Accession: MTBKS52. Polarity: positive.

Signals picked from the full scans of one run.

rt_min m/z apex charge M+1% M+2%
16.67 698.661 3.6e1 - - -
16.67 541.543 2.6e1 - - -
16.67 758.740 2.5e1 - - -
16.67 713.645 2.4e1 - - -
16.67 479.438 1.0e1 - - -
16.68 631.576 4.6e1 - - -
16.68 556.571 4.4e1 - - -
16.68 146.977 4.1e1 - - -
16.68 704.695 3.7e1 - - -
16.68 677.653 3.5e1 - - -
16.68 744.731 2.3e1 - - -
16.68 903.712 1.2e1 - - -
16.68 716.676 3.7e1 - - -
16.68 480.437 2.5e1 - - -
16.68 470.464 2.4e1 - - -
16.69 609.608 6.7e1 - - -
16.69 581.569 6.5e1 - - -
16.69 436.336 5.9e1 - - -
16.69 642.588 4.9e1 - - -
16.69 553.536 4.9e1 - - -
16.69 518.461 2.7e1 - - -
16.69 326.876 1.9e1 - - -
16.70 783.566 6.3e1 - - -
16.70 649.629 4.9e1 - - -
16.70 407.320 2.4e1 - - -
16.70 447.890 2.1e1 - - -
16.70 754.708 1.9e1 - - -
16.71 686.641 4.5e1 - - -
16.71 555.552 3.8e1 - - -
16.71 520.475 3.7e1 - - -
16.71 612.172 3.0e1 - - -
16.71 624.193 3.0e1 - - -
16.71 497.487 2.4e1 - - -
16.71 625.202 2.2e1 - - -
16.71 427.247 1.3e1 - - -
16.71 409.260 1.2e1 - - -
16.72 737.658 2.1e1 - - -
16.72 583.477 1.9e1 - - -
16.73 655.584 4.3e1 - - -
16.73 643.583 3.8e1 - - -
16.73 537.515 3.4e1 - - -
16.73 685.605 3.3e1 - - -
16.73 703.666 2.7e1 - - -
16.73 421.333 1.7e1 - - -
16.73 143.064 1.7e1 - - -
16.73 107.966 1.4e1 - - -
16.73 593.561 6.6e1 - - -
16.73 526.521 6.4e1 - - -
16.73 658.611 5.6e1 - - -
16.73 714.679 3.4e1 - - -
16.73 615.540 3.3e1 - - -
16.74 706.690 5.0e1 - - -
16.74 631.592 4.9e1 - - -
16.74 512.510 4.5e1 - - -
16.74 146.981 4.2e1 - - -
16.75 605.565 5.9e1 - - -
16.75 651.644 4.9e1 - - -
16.75 704.679 4.5e1 - - -
16.75 485.366 1.9e1 - - -
16.76 678.677 6.4e1 - - -
16.76 484.476 2.6e1 - - -
16.76 447.901 2.3e1 - - -
16.76 427.314 2.2e1 - - -
16.76 399.296 2.1e1 - - -
16.76 802.778 2.1e1 - - -
16.77 676.657 6.7e1 - - -
16.77 603.560 5.1e1 - - -
16.77 601.525 4.1e1 - - -
16.77 561.502 4.0e1 - - -
16.77 682.641 3.8e1 - - -
16.77 535.490 3.7e1 - - -
16.77 532.485 3.3e1 - - -
16.77 521.478 3.1e1 - - -
16.77 482.448 2.3e1 - - -
16.77 666.815 1.9e1 - - -
16.78 548.506 6.5e1 - - -
16.78 508.475 5.3e1 - - -
16.78 573.496 5.0e1 - - -
16.78 551.517 4.8e1 - - -
16.78 510.496 4.6e1 - - -
16.78 702.856 2.7e1 - - -
16.78 507.460 2.3e1 - - -
16.78 575.382 1.7e1 - - -
16.78 796.768 1.5e1 - - -
16.79 690.672 6.2e1 - - -
16.79 560.504 6.0e1 - - -
16.79 656.598 4.6e1 - - -
16.79 611.605 3.9e1 - - -
16.79 615.552 3.8e1 - - -
16.79 129.986 3.6e1 - - -
16.79 525.513 3.4e1 - - -
16.79 528.544 3.0e1 - - -
16.79 583.458 2.1e1 - - -
16.79 530.834 1.8e1 - - -
16.79 111.019 1.7e1 - - -
16.79 652.660 6.5e1 - - -
16.79 702.674 4.7e1 - - -
16.79 496.478 3.5e1 - - -
16.79 730.695 3.3e1 - - -
16.79 527.529 3.0e1 - - -
16.80 663.641 5.2e1 - - -
16.80 657.588 4.5e1 - - -
16.80 634.871 3.3e1 - - -
16.80 542.566 2.8e1 - - -
16.80 415.275 2.5e1 - - -
16.81 591.556 5.7e1 - - -
16.81 690.683 5.4e1 - - -
16.81 687.641 4.2e1 - - -
16.81 558.494 3.3e1 - - -
16.81 598.515 3.2e1 - - -
16.81 557.471 2.3e1 - - -
16.81 407.324 2.1e1 - - -
16.82 540.533 6.5e1 - - -
16.82 642.582 6.4e1 - - -
16.82 633.590 5.7e1 - - -
16.82 724.672 3.1e1 - - -
16.82 480.446 3.0e1 - - -
16.82 355.273 2.5e1 - - -
16.82 537.904 2.4e1 - - -
16.82 543.448 1.9e1 - - -
16.83 406.327 6.1e1 - - -
16.83 688.652 6.0e1 - - -
16.83 526.527 5.8e1 - - -
16.83 553.532 4.8e1 - - -
16.83 549.503 4.6e1 - - -
16.83 705.682 3.2e1 - - -
16.83 663.449 2.0e1 - - -
16.84 588.541 6.7e1 - - -
16.84 678.664 6.3e1 - - -
16.84 623.612 6.3e1 - - -
16.84 628.567 6.0e1 - - -
16.84 671.616 4.5e1 - - -
16.84 639.641 3.4e1 - - -
16.84 136.018 1.3e1 - - -
16.84 686.631 5.3e1 - - -
16.84 670.611 4.3e1 - - -
16.85 522.498 5.9e1 - - -
16.85 631.590 5.5e1 - - -
16.85 569.567 4.7e1 - - -
16.85 685.625 3.2e1 - - -
16.85 482.454 2.8e1 - - -
16.85 611.513 2.4e1 - - -
16.85 489.390 1.4e1 - - -
16.86 157.079 6.0e1 - - -
16.86 532.470 4.2e1 - - -
16.86 546.486 3.9e1 - - -
16.86 613.543 3.8e1 - - -
16.86 359.231 1.8e1 - - -
16.86 326.877 1.6e1 - - -
16.86 485.356 1.3e1 - - -
16.86 111.015 1.1e1 - - -
16.87 663.650 5.1e1 - - -
16.87 556.564 4.1e1 - - -
16.87 494.463 3.1e1 - - -
16.87 443.328 2.3e1 - - -
16.87 736.800 1.3e1 - - -
16.87 814.767 1.0e1 - - -
16.88 666.674 6.1e1 - - -
16.88 575.515 4.8e1 - - -
16.88 535.494 3.7e1 - - -
16.88 703.668 3.3e1 - - -
16.88 507.450 3.1e1 - - -
16.88 509.465 2.3e1 - - -
16.89 666.661 6.5e1 - - -
16.89 577.542 6.4e1 - - -
16.89 645.594 5.9e1 - - -
16.89 534.492 5.9e1 - - -
16.89 704.683 5.8e1 - - -
16.89 570.589 5.1e1 - - -
16.89 572.511 4.3e1 - - -
16.90 541.115 6.7e1 - - -
16.90 589.530 5.9e1 - - -
16.90 573.493 3.9e1 - - -
16.90 338.337 2.3e1 - - -
16.90 688.659 6.8e1 - - -
16.90 566.882 5.0e1 - - -
16.90 626.559 4.9e1 - - -
16.90 537.504 4.4e1 - - -
16.90 521.475 3.5e1 - - -
16.90 399.308 2.6e1 - - -
16.90 543.100 2.1e1 - - -
16.91 652.651 6.6e1 - - -
16.91 614.552 6.0e1 - - -
16.91 537.159 5.8e1 - - -
16.91 659.603 5.6e1 - - -
16.91 627.544 4.2e1 - - -
16.91 694.710 3.9e1 - - -
16.91 693.678 3.7e1 - - -
16.91 716.691 3.6e1 - - -
16.91 511.493 3.1e1 - - -
16.91 711.649 2.7e1 - - -
16.91 513.508 2.3e1 - - -
16.91 741.705 1.0e1 - - -
16.92 526.522 5.9e1 - - -
16.92 686.646 5.7e1 - - -
16.92 651.657 5.6e1 - - -
16.92 581.577 5.4e1 - - -
16.92 558.496 3.5e1 - - -
16.92 838.819 2.6e1 - - -
16.92 742.690 2.6e1 - - -
